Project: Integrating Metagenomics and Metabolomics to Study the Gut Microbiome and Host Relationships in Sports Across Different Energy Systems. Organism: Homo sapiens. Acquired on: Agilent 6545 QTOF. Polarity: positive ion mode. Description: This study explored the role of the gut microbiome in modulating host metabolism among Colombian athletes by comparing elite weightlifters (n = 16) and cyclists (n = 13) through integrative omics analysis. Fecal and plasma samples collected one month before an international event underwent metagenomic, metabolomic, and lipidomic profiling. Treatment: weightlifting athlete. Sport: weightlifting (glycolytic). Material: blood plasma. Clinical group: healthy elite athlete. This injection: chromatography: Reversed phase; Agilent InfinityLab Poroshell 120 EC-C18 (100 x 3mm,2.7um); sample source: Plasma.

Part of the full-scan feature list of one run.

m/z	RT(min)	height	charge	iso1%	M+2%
107.049	18.14	3.2e3	-	-	-
841.490	18.14	1.8e3	-	-	-
92.948	18.14	1.7e3	-	-	-
135.117	18.14	1.5e3	-	-	-
67.998	18.14	1.5e3	-	-	-
852.552	18.14	1.4e3	-	-	-
571.430	18.16	5.3e3	2	67	-
840.488	18.16	2.0e3	-	-	-
121.101	18.16	1.6e3	-	-	-
877.483	18.16	1.4e3	-	-	-
96.938	18.17	3.7e3	-	-	-
101.948	18.17	2.2e3	-	-	-
119.087	18.17	1.9e3	-	-	-
99.935	18.17	1.6e3	-	-	-
896.509	18.17	1.2e3	-	-	-
859.499	18.19	2.2e3	-	-	-
75.936	18.19	2.1e3	-	-	-
117.959	18.19	2.0e3	-	-	-
595.495	18.19	2.0e3	-	-	-
369.374	18.19	1.7e3	-	-	-
575.468	18.19	1.6e3	1	59	-
321.316	18.19	1.4e3	-	-	-
857.496	18.19	1.3e3	-	-	-
101.963	18.19	1.3e3	-	-	-
284.295	18.20	2.6e3	-	-	-
874.467	18.20	2.1e3	-	-	-
319.195	18.20	1.7e3	-	-	-
572.433	18.20	1.5e3	-	-	-
903.492	18.20	1.2e3	-	-	-
84.938	18.22	3.5e3	-	-	-
215.889	18.22	2.8e3	-	-	-
121.064	18.22	2.3e3	-	-	-
299.259	18.22	1.9e3	-	-	-
141.114	18.22	1.8e3	-	-	-
110.914	18.22	1.2e3	-	-	-
281.248	18.24	5.1e3	1	26	-
80.940	18.24	4.2e3	-	-	-
224.128	18.24	4.0e3	-	-	-
132.102	18.24	1.6e3	-	-	-
114.091	18.24	1.3e3	-	-	-
117.091	18.24	1.3e3	-	-	-
99.925	18.25	3.7e3	-	-	-
410.761	18.25	1.7e3	-	-	-
150.113	18.25	1.4e3	-	-	-
102.947	18.27	2.5e3	-	-	-
156.890	18.27	1.6e3	-	-	-
92.903	18.27	1.3e3	-	-	-
343.195	18.27	1.2e3	-	-	-
184.885	18.29	1.6e3	-	-	-
124.956	18.29	1.4e3	-	-	-
279.094	18.29	1.2e3	-	-	-
101.940	18.30	2.2e3	-	-	-
102.091	18.30	1.9e3	-	-	-
77.039	18.30	1.7e3	-	-	-
114.948	18.30	1.6e3	-	-	-
568.427	18.30	1.2e3	-	-	-
907.436	18.32	1.7e3	-	-	-
200.858	18.32	1.2e3	-	-	-
118.098	18.32	1.2e3	-	-	-
140.951	18.35	2.4e3	-	-	-
76.943	18.35	1.7e3	-	-	-
796.586	18.35	1.6e3	-	-	-
885.439	18.35	1.3e3	-	-	-
112.100	18.37	2.7e3	-	-	-
83.930	18.37	2.4e3	-	-	-
95.951	18.37	2.0e3	-	-	-
883.437	18.37	1.5e3	-	-	-
67.935	18.39	2.8e3	-	-	-
909.439	18.39	2.0e3	1	70	-
68.943	18.39	1.7e3	-	-	-
867.498	18.39	1.3e3	-	-	-
549.416	18.40	1.4e3	-	-	-
911.462	18.40	1.2e3	-	-	-
302.020	18.42	6.0e3	1	17	-
243.006	18.42	2.3e3	-	-	-
899.496	18.42	1.6e3	-	-	-
908.439	18.42	1.3e3	-	-	-
927.492	18.44	1.3e3	-	-	-
222.113	18.50	1.2e3	-	-	-
346.009	18.52	2.9e3	-	-	-
400.935	18.52	1.4e3	-	-	-
72.954	18.60	4.4e3	-	-	-
86.946	18.70	1.5e3	-	-	-
80.993	18.75	1.3e3	-	-	-
100.945	18.77	1.7e3	-	-	-
334.835	18.77	1.6e3	-	-	-
379.833	18.78	2.0e3	-	-	-
92.900	18.82	1.6e3	-	-	-
230.891	18.83	1.3e3	-	-	-
424.832	18.85	2.3e3	-	-	-
262.857	18.85	1.8e3	-	-	-
597.643	18.85	1.4e3	-	-	-
453.824	18.86	1.7e3	-	-	-
117.935	18.90	5.2e3	-	-	-
105.946	18.90	2.4e3	-	-	-
201.866	18.90	1.6e3	-	-	-
217.860	18.91	2.4e3	-	-	-
330.843	18.91	1.3e3	-	-	-
442.841	18.91	1.2e3	-	-	-
235.870	18.95	4.4e3	-	-	-
525.713	18.95	2.0e3	-	-	-
406.792	18.95	2.0e3	-	-	-
113.974	18.95	1.5e3	-	-	-
361.794	18.96	2.2e3	-	-	-
141.959	18.98	2.0e3	-	-	-
379.784	18.98	1.7e3	-	-	-
471.794	19.00	2.2e3	-	-	-
451.789	19.01	4.0e3	-	-	-
81.947	19.01	2.3e3	-	-	-
409.789	19.01	1.7e3	-	-	-
512.821	19.01	1.2e3	-	-	-
85.930	19.01	1.2e3	-	-	-
162.877	19.03	4.5e3	-	-	-
100.948	19.03	3.2e3	-	-	-
112.956	19.03	3.0e3	-	-	-
480.717	19.03	2.4e3	-	-	-
365.790	19.03	1.2e3	-	-	-
90.957	19.05	4.9e3	-	-	-
87.944	19.05	2.2e3	-	-	-
102.955	19.05	1.7e3	-	-	-
60.995	19.05	1.4e3	-	-	-
671.642	19.05	1.4e3	-	-	-
102.091	19.05	1.4e3	-	-	-
307.800	19.05	1.3e3	-	-	-
90.974	19.06	2.6e3	-	-	-
83.940	19.06	1.9e3	-	-	-
269.820	19.06	1.3e3	-	-	-
88.959	19.06	1.3e3	-	-	-
100.953	19.10	3.5e3	-	-	-
89.950	19.10	2.2e3	-	-	-
364.791	19.11	1.7e3	-	-	-
96.961	19.13	2.7e3	-	-	-
105.945	19.13	2.6e3	-	-	-
180.887	19.13	2.0e3	-	-	-
117.958	19.13	1.4e3	-	-	-
113.975	19.13	1.3e3	-	-	-
88.981	19.15	1.3e3	-	-	-
92.946	19.23	1.2e3	-	-	-
130.966	19.24	4.2e3	-	-	-
67.935	19.24	2.2e3	-	-	-
87.951	19.24	1.2e3	-	-	-
97.008	19.26	2.0e3	-	-	-
88.959	19.26	1.8e3	-	-	-
168.925	19.26	1.4e3	-	-	-
334.836	19.29	2.4e3	-	-	-
74.945	19.29	1.8e3	-	-	-
83.930	19.29	1.4e3	-	-	-
93.956	19.31	2.0e3	-	-	-
90.904	19.31	1.5e3	-	-	-
324.802	19.33	1.5e3	-	-	-
285.815	19.33	1.2e3	-	-	-
91.955	19.34	3.9e3	-	-	-
246.878	19.34	1.3e3	-	-	-
251.810	19.36	1.9e3	-	-	-
160.862	19.36	1.8e3	-	-	-
101.948	19.36	1.8e3	-	-	-
71.962	19.36	1.2e3	-	-	-
100.932	19.38	3.8e3	-	-	-
74.937	19.38	2.5e3	-	-	-
167.930	19.38	1.2e3	-	-	-
190.886	19.39	1.6e3	-	-	-
115.930	19.39	1.4e3	-	-	-
334.786	19.39	1.2e3	-	-	-
178.872	19.41	3.7e3	-	-	-
196.883	19.41	3.1e3	-	-	-
143.859	19.41	2.4e3	-	-	-
312.802	19.41	1.8e3	-	-	-
216.872	19.41	1.7e3	-	-	-
97.969	19.41	1.6e3	-	-	-
179.880	19.43	6.9e3	-	-	-
206.917	19.43	4.4e3	-	-	-
296.807	19.43	1.7e3	-	-	-
236.876	19.43	1.7e3	-	-	-
106.954	19.43	1.4e3	-	-	-
161.870	19.44	6.0e3	-	-	-
122.964	19.44	2.7e3	-	-	-
97.933	19.44	2.4e3	-	-	-
81.963	19.44	1.7e3	-	-	-
284.807	19.44	1.5e3	-	-	-
90.957	19.46	6.7e3	-	-	-
90.966	19.46	5.6e3	-	-	-
177.865	19.46	4.6e3	-	-	-
73.954	19.46	4.0e3	-	-	-
115.943	19.48	3.8e3	-	-	-
144.867	19.48	2.7e3	-	-	-
201.866	19.48	1.3e3	-	-	-
278.846	19.48	1.2e3	-	-	-
218.867	19.49	6.8e3	-	-	-
509.719	19.49	4.4e3	-	-	-
79.942	19.49	3.0e3	-	-	-
105.954	19.49	2.9e3	-	-	-
55.943	19.49	2.3e3	-	-	-
170.866	19.49	2.1e3	-	-	-
188.877	19.49	2.1e3	-	-	-
197.890	19.49	1.8e3	-	-	-
70.951	19.49	1.7e3	-	-	-
125.927	19.49	1.4e3	-	-	-
69.934	19.51	3.3e3	-	-	-
316.796	19.51	2.3e3	-	-	-
177.885	19.51	2.2e3	-	-	-
